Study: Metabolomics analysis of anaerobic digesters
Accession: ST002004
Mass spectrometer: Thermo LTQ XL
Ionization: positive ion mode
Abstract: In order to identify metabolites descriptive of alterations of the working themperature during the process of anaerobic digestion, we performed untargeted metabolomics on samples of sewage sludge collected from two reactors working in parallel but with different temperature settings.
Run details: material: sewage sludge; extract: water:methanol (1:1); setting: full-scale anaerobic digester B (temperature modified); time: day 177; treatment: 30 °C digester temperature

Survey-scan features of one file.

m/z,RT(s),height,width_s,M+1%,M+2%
181.981,812,1.3e4,20,-,-
164.097,812,1.3e4,21,-,-
185.021,812,1.2e4,10,-,-
222.004,813,1.2e5,39,-,-
278.955,813,8.6e4,53,-,-
98.975,813,4.0e4,5,-,-
240.015,813,2.9e4,13,-,-
360.958,813,1.7e4,61,-,-
298.994,813,1.1e4,10,-,-
370.295,813,1.1e4,33,-,-
60.057,813,1.1e4,17,-,-
243.287,813,9.9e3,38,-,-
508.332,813,9.9e3,8,-,-
194.614,813,9.8e3,30,-,-
289.113,813,8.5e3,12,-,-
199.941,813,8.4e3,11,-,-
158.985,813,2.0e4,14,-,-
436.944,813,1.8e4,12,-,-
167.110,813,1.3e4,12,-,-
282.013,813,1.1e4,12,-,-
301.984,813,1.1e4,7,-,-
213.934,813,1.0e4,21,-,-
567.327,813,9.7e3,25,-,-
164.125,813,8.2e3,7,-,-
200.027,814,3.3e4,15,-,-
593.201,814,1.4e4,14,-,-
88.075,815,1.1e5,102,-,-
200.019,815,3.8e4,21,-,-
82.026,815,1.5e4,15,-,-
166.112,815,1.5e4,51,-,-
192.052,815,8.1e3,11,-,-
164.121,816,1.2e4,23,-,-
320.094,816,8.4e3,15,-,-
159.015,816,8.2e3,12,-,-
268.097,817,3.4e4,14,-,-
114.091,817,1.9e4,68,-,-
420.970,819,2.1e4,26,-,-
274.187,819,1.6e4,14,-,-
158.983,819,1.2e4,20,-,-
165.050,819,1.1e4,7,-,-
164.102,820,1.7e4,6,-,-
90.525,820,9.8e3,12,-,-
124.086,820,8.0e3,19,-,-
286.108,821,1.5e4,11,-,-
164.106,821,5.7e4,13,-,-
260.196,821,4.2e4,21,-,-
326.067,821,2.9e4,21,-,-
199.180,821,1.1e4,11,-,-
193.142,821,8.9e3,12,-,-
223.008,821,8.6e3,9,-,-
146.094,822,2.0e4,12,-,-
455.348,822,1.2e4,22,-,-
262.041,822,1.1e4,9,-,-
223.010,822,9.2e3,10,-,-
164.116,823,3.8e4,7,-,-
200.015,823,1.6e4,21,-,-
202.018,823,1.3e4,26,-,-
164.139,823,8.1e3,7,-,-
96.921,824,1.9e4,14,-,-
165.109,825,2.6e5,18,9,6
268.103,825,1.5e4,30,-,-
502.372,825,1.1e4,9,-,-
268.103,826,1.3e4,20,-,-
146.093,827,2.6e4,12,-,-
391.284,827,1.2e4,18,-,-
261.130,827,9.4e3,11,-,-
356.472,827,9.0e3,18,-,-
325.072,828,2.5e4,4,-,-
104.106,828,2.5e4,15,-,-
82.026,828,1.5e4,20,-,-
139.990,829,1.1e4,30,-,-
164.107,829,8.5e4,12,-,-
164.140,829,1.6e4,31,-,-
496.956,829,1.3e4,39,-,-
242.002,829,1.2e4,9,-,-
420.280,829,1.0e4,12,-,-
194.614,830,1.1e4,7,-,-
289.113,830,1.0e4,6,-,-
98.000,830,7.7e3,5,-,-
331.233,831,1.0e4,10,-,-
165.109,832,2.8e5,11,-,-
158.996,832,2.8e5,4,-,-
104.992,833,2.1e5,22,-,-
325.072,833,2.6e4,7,-,-
118.086,833,2.4e4,6,-,-
436.944,833,1.6e4,17,-,-
151.096,833,1.6e4,10,-,-
181.030,833,8.3e3,10,-,-
98.975,834,2.4e4,12,-,-
65.019,834,2.0e4,11,-,-
60.057,835,1.2e4,14,-,-
139.987,835,8.7e3,20,-,-
158.996,836,2.8e5,4,-,-
326.068,836,2.5e4,18,-,-
202.018,836,1.2e4,24,-,-
90.525,836,8.5e3,13,-,-
100.112,837,1.4e4,9,-,-
82.970,837,8.6e3,32,-,-
200.019,838,3.7e4,13,-,-
80.947,838,1.3e4,22,-,-
277.477,838,1.0e4,19,-,-
146.980,838,9.7e3,4,-,-
165.115,839,1.5e4,43,-,-
186.995,839,1.4e4,15,-,-
197.960,839,1.3e4,31,-,-
222.151,839,9.1e3,10,-,-
324.060,839,7.9e3,15,-,-
325.072,840,2.7e4,9,-,-
158.996,841,4.0e5,7,-,-
286.107,841,1.7e4,37,-,-
185.021,842,1.3e4,28,-,-
193.142,843,1.1e4,6,-,-
302.305,843,8.3e3,11,-,-
207.159,844,9.9e3,21,-,-
163.132,845,8.0e3,12,-,-
305.087,845,7.8e3,10,-,-
165.109,846,2.8e5,11,-,-
96.922,846,1.5e4,4,-,-
201.019,846,8.5e3,23,-,-
158.996,847,3.2e5,4,-,-
60.045,847,9.6e3,8,-,-
123.091,848,3.7e5,19,-,-
218.033,848,3.3e5,4,-,-
81.987,848,3.9e4,14,-,-
286.118,848,2.9e4,8,-,-
98.975,848,2.5e4,4,-,-
325.071,848,2.0e4,14,-,-
112.895,848,1.5e4,28,-,-
164.098,848,1.3e4,12,-,-
164.123,848,8.8e3,4,-,-
200.996,848,8.2e3,4,-,-
164.106,849,6.0e4,17,-,-
96.921,849,2.0e4,25,-,-
267.171,849,8.5e3,4,-,-
268.097,850,2.3e4,9,-,-
502.372,850,1.3e4,17,-,-
79.990,850,1.2e4,7,-,-
104.106,851,1.5e4,20,-,-
474.973,851,1.3e4,32,-,-
90.525,851,1.2e4,8,-,-
305.156,851,9.8e3,11,-,-
200.017,852,2.0e4,10,-,-
139.989,852,1.3e4,4,-,-
61.047,852,1.0e4,14,-,-
168.122,852,8.9e3,27,-,-
309.099,853,2.0e4,23,-,-
288.117,853,1.3e4,33,-,-
197.960,853,1.1e4,11,-,-
276.166,853,1.1e4,9,-,-
398.988,853,8.7e3,8,-,-
242.002,853,7.9e3,7,-,-
158.996,853,3.3e5,6,-,-
370.295,853,1.5e4,33,-,-
420.280,853,1.2e4,10,-,-
222.151,853,7.7e3,5,-,-
101.070,854,4.2e4,83,-,-
339.970,854,1.1e4,6,-,-
199.180,854,1.1e4,13,-,-
262.041,855,1.2e4,9,-,-
200.027,856,3.3e4,33,-,-
105.042,856,3.1e4,9,-,-
177.007,856,8.7e3,17,-,-
195.122,856,8.7e3,10,-,-
81.987,857,4.3e4,25,-,-
142.034,857,2.5e4,15,-,-
286.108,857,1.7e4,8,-,-
139.990,857,1.5e4,20,-,-
342.034,857,8.2e3,7,-,-
88.075,858,1.1e5,66,-,-
181.981,858,1.3e4,52,-,-
204.053,858,1.0e4,8,-,-
184.045,859,3.7e5,13,5,8
183.061,859,1.3e5,15,-,-
165.050,859,1.2e5,15,11,14
325.073,859,2.3e4,21,-,-
146.094,859,2.2e4,18,-,-
165.000,859,1.9e4,14,-,-
124.024,859,1.6e4,18,-,-
83.060,859,1.1e4,28,-,-
175.118,860,6.1e4,17,-,-
203.039,860,1.4e4,17,-,-
398.975,860,1.1e4,6,-,-
368.103,860,1.0e4,7,-,-
225.071,860,1.0e4,12,-,-
180.974,860,7.7e3,6,-,-
282.013,861,7.2e4,20,-,-
164.103,861,3.8e4,14,-,-
322.990,861,3.0e4,14,-,-
256.949,861,2.7e4,7,-,-
185.046,861,2.7e4,18,-,-
199.001,861,2.1e4,71,-,-
240.987,861,1.3e4,5,-,-
122.964,861,1.2e4,16,-,-
164.123,861,1.1e4,21,-,-
193.142,861,8.6e3,23,-,-
130.058,861,8.2e3,27,-,-
165.109,861,2.9e5,16,-,-
202.055,861,5.6e4,16,-,-
201.072,861,3.8e4,15,-,-
200.018,861,3.6e4,8,-,-
